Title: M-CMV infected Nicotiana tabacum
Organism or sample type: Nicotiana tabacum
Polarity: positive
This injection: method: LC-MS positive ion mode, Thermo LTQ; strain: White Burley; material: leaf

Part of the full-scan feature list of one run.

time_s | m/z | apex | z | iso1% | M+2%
342 | 349.5 | 3.8e4 | - | - | -
342 | 857.8 | 2.7e4 | - | - | -
342 | 359.6 | 1.6e4 | - | - | -
342 | 381.4 | 1.5e4 | - | - | -
342 | 584.5 | 1.5e4 | - | - | -
342 | 300.4 | 4.3e4 | - | - | -
342 | 855.1 | 2.1e4 | - | - | -
342 | 322.5 | 2.0e4 | - | - | -
342 | 744.3 | 1.7e4 | - | - | -
342 | 724.0 | 1.6e4 | - | - | -
343 | 160.7 | 5.4e4 | - | - | -
343 | 856.4 | 2.6e4 | - | - | -
343 | 816.6 | 2.3e4 | 1 | 78 | -
343 | 918.5 | 2.3e4 | - | - | -
343 | 197.3 | 1.7e4 | - | - | -
343 | 883.5 | 1.7e4 | - | - | -
343 | 925.7 | 1.6e4 | - | - | -
343 | 951.9 | 4.2e4 | 1 | 61 | -
343 | 862.8 | 4.1e4 | - | - | -
343 | 889.9 | 3.6e4 | - | - | -
343 | 825.8 | 3.6e4 | 1 | 68 | -
343 | 915.4 | 2.8e4 | - | - | -
343 | 913.7 | 2.1e4 | - | - | -
343 | 600.5 | 2.0e4 | - | - | -
343 | 816.1 | 1.7e4 | - | - | -
343 | 565.9 | 1.6e4 | - | - | -
343 | 994.0 | 1.6e4 | 1 | 85 | -
343 | 569.5 | 1.5e4 | - | - | -
344 | 357.5 | 6.2e4 | 1 | 28 | -
344 | 334.2 | 4.4e4 | - | - | -
344 | 891.7 | 4.1e4 | 1 | 43 | -
344 | 317.3 | 4.0e4 | - | - | -
344 | 874.7 | 3.7e4 | - | - | -
344 | 836.6 | 3.4e4 | - | - | -
344 | 303.4 | 2.7e4 | - | - | -
344 | 273.3 | 1.9e4 | - | - | -
344 | 821.7 | 1.9e4 | - | - | -
344 | 705.0 | 1.8e4 | - | - | -
344 | 884.0 | 1.6e4 | - | - | -
344 | 945.9 | 1.5e4 | - | - | -
344 | 998.6 | 1.5e4 | - | - | -
344 | 839.8 | 1.4e4 | - | - | -
344 | 702.6 | 7.1e4 | - | - | -
344 | 686.3 | 6.3e4 | 1 | 47 | 30
344 | 903.9 | 5.2e4 | - | - | -
344 | 705.8 | 5.1e4 | 1 | 37 | -
344 | 905.3 | 3.8e4 | - | - | -
344 | 882.5 | 3.1e4 | - | - | -
344 | 567.8 | 2.7e4 | - | - | -
344 | 448.0 | 2.7e4 | - | - | -
344 | 612.4 | 2.4e4 | 1 | 57 | -
344 | 745.8 | 2.3e4 | - | - | -
344 | 860.8 | 2.0e4 | - | - | -
344 | 746.8 | 1.9e4 | - | - | -
344 | 938.4 | 1.7e4 | - | - | -
344 | 970.6 | 1.6e4 | - | - | -
344 | 969.7 | 1.5e4 | - | - | -
344 | 811.6 | 1.4e4 | - | - | -
345 | 823.7 | 2.9e4 | - | - | -
345 | 824.6 | 2.8e4 | - | - | -
345 | 755.8 | 1.5e4 | - | - | -
345 | 993.8 | 1.4e4 | 1 | 95 | -
345 | 975.8 | 7.0e4 | 1 | 66 | 25
345 | 783.7 | 6.7e4 | 1 | 58 | -
345 | 827.8 | 4.0e4 | 1 | 54 | -
345 | 785.8 | 4.0e4 | - | - | -
345 | 778.3 | 2.9e4 | - | - | -
345 | 885.1 | 2.7e4 | - | - | -
345 | 795.8 | 1.9e4 | - | - | -
345 | 921.8 | 1.6e4 | - | - | -
345 | 768.4 | 1.5e4 | - | - | -
345 | 630.6 | 7.7e4 | - | - | -
345 | 778.7 | 3.5e4 | - | - | -
345 | 914.5 | 3.0e4 | - | - | -
345 | 948.9 | 2.9e4 | 1 | 70 | -
345 | 875.8 | 2.5e4 | - | - | -
345 | 852.5 | 2.3e4 | - | - | -
345 | 629.8 | 1.6e4 | - | - | -
345 | 632.9 | 1.5e4 | - | - | -
346 | 635.7 | 3.9e4 | 1 | 53 | -
346 | 984.8 | 1.6e4 | - | - | -
346 | 551.5 | 1.6e4 | 1 | 48 | -
346 | 677.7 | 3.8e4 | 1 | 53 | -
346 | 879.1 | 3.2e4 | - | - | -
346 | 818.8 | 2.1e4 | - | - | -
346 | 680.6 | 2.0e4 | - | - | -
347 | 904.3 | 6.5e4 | - | - | -
347 | 631.5 | 4.7e4 | 1 | 22 | -
347 | 917.5 | 4.1e4 | - | - | -
347 | 903.5 | 2.8e4 | - | - | -
347 | 614.6 | 2.2e4 | - | - | -
347 | 679.7 | 1.8e4 | - | - | -
347 | 940.1 | 1.7e4 | - | - | -
347 | 744.6 | 1.5e4 | - | - | -
347 | 707.9 | 1.4e4 | - | - | -
347 | 475.9 | 1.4e4 | - | - | -
347 | 600.6 | 2.7e4 | - | - | -
347 | 999.5 | 2.6e4 | - | - | -
347 | 640.4 | 1.9e4 | - | - | -
347 | 369.5 | 1.8e4 | - | - | -
347 | 400.3 | 1.7e4 | - | - | -
347 | 947.1 | 1.5e4 | - | - | -
347 | 288.3 | 1.5e4 | - | - | -
347 | 947.8 | 1.5e4 | - | - | -
348 | 601.5 | 6.9e4 | 1 | 45 | 20
348 | 881.1 | 6.5e4 | - | - | -
348 | 822.7 | 4.5e4 | - | - | -
348 | 270.4 | 1.6e4 | - | - | -
348 | 973.8 | 4.5e4 | 1 | 85 | -
348 | 749.8 | 1.6e4 | - | - | -
348 | 849.8 | 3.6e4 | - | - | -
348 | 585.5 | 2.2e4 | - | - | -
348 | 609.6 | 1.5e4 | - | - | -
348 | 969.8 | 1.5e4 | - | - | -
349 | 834.7 | 3.7e4 | - | - | -
349 | 905.2 | 3.6e4 | 1 | 57 | -
349 | 374.3 | 3.6e4 | 1 | 35 | 27
349 | 902.9 | 2.6e4 | - | - | -
349 | 836.8 | 2.5e4 | - | - | -
349 | 980.8 | 1.8e4 | - | - | -
349 | 858.8 | 1.7e4 | - | - | -
349 | 774.4 | 4.8e4 | - | - | -
349 | 915.8 | 3.9e4 | - | - | -
349 | 756.7 | 3.2e4 | 1 | 59 | -
349 | 379.4 | 2.7e4 | - | - | -
349 | 524.7 | 2.6e4 | 1 | 33 | -
349 | 548.4 | 2.3e4 | 1 | 47 | -
349 | 662.3 | 2.2e4 | - | - | -
349 | 296.1 | 2.1e4 | - | - | -
349 | 843.8 | 1.7e4 | - | - | -
350 | 765.8 | 5.5e4 | - | - | -
350 | 160.3 | 2.7e4 | - | - | -
350 | 852.6 | 2.6e4 | - | - | -
350 | 641.7 | 1.6e4 | - | - | -
350 | 518.5 | 1.6e4 | - | - | -
350 | 923.8 | 1.6e4 | - | - | -
351 | 781.9 | 2.4e4 | - | - | -
351 | 385.7 | 1.9e4 | - | - | -
351 | 838.9 | 1.9e4 | 1 | 75 | -
351 | 930.7 | 1.8e4 | - | - | -
351 | 85.3 | 1.8e4 | - | - | -
351 | 958.7 | 1.5e4 | - | - | -
351 | 360.2 | 4.6e4 | 1 | 35 | -
351 | 228.3 | 4.0e4 | 1 | 23 | -
351 | 782.8 | 2.6e4 | - | - | -
351 | 924.7 | 2.2e4 | - | - | -
351 | 845.9 | 1.8e4 | - | - | -
351 | 244.2 | 1.6e4 | - | - | -
351 | 985.8 | 1.4e4 | 1 | 84 | -
351 | 320.3 | 1.4e4 | - | - | -
351 | 364.3 | 1.3e4 | - | - | -
352 | 95.3 | 4.8e4 | - | - | -
352 | 808.1 | 3.8e4 | - | - | -
352 | 464.0 | 3.1e4 | - | - | -
352 | 853.2 | 2.7e4 | - | - | -
352 | 407.8 | 2.2e4 | - | - | -
352 | 884.4 | 1.8e4 | - | - | -
352 | 365.4 | 1.7e4 | - | - | -
352 | 192.2 | 1.6e4 | - | - | -
352 | 893.5 | 1.6e4 | - | - | -
352 | 463.5 | 4.4e4 | - | - | -
352 | 851.7 | 2.5e4 | - | - | -
353 | 770.4 | 5.9e4 | - | - | -
353 | 322.5 | 3.4e4 | - | - | -
353 | 914.2 | 3.0e4 | - | - | -
353 | 469.6 | 2.8e4 | 1 | 41 | -
353 | 907.0 | 2.1e4 | - | - | -
353 | 926.7 | 1.7e4 | - | - | -
353 | 952.9 | 1.5e4 | - | - | -
353 | 118.2 | 1.4e4 | - | - | -
353 | 778.8 | 6.5e4 | - | - | -
353 | 935.8 | 5.0e4 | 1 | 53 | -
353 | 881.9 | 3.6e4 | - | - | -
353 | 785.8 | 3.3e4 | - | - | -
353 | 800.6 | 3.0e4 | - | - | -
353 | 896.8 | 1.8e4 | - | - | -
353 | 367.5 | 1.8e4 | - | - | -
353 | 950.7 | 1.5e4 | - | - | -
353 | 934.7 | 1.5e4 | - | - | -
354 | 642.0 | 3.1e4 | 1 | 32 | -
354 | 898.7 | 2.1e4 | - | - | -
354 | 362.2 | 1.9e4 | - | - | -
354 | 833.1 | 1.5e4 | - | - | -
354 | 994.9 | 1.4e4 | - | - | -
354 | 754.5 | 1.4e4 | - | - | -
354 | 786.7 | 6.5e4 | 1 | 48 | 30
354 | 881.6 | 6.3e4 | 1 | 38 | 23
354 | 853.9 | 3.5e4 | 1 | 49 | -
354 | 906.0 | 2.7e4 | - | - | -
354 | 912.7 | 2.3e4 | - | - | -
354 | 911.9 | 2.1e4 | - | - | -
354 | 807.8 | 2.0e4 | - | - | -
354 | 919.6 | 1.9e4 | 1 | 75 | -
354 | 197.2 | 1.7e4 | - | - | -
354 | 636.4 | 1.5e4 | - | - | -
354 | 431.5 | 5.1e4 | - | - | -
354 | 901.9 | 4.2e4 | - | - | -
354 | 918.9 | 2.4e4 | - | - | -
354 | 466.1 | 2.1e4 | - | - | -
354 | 471.7 | 2.0e4 | - | - | -
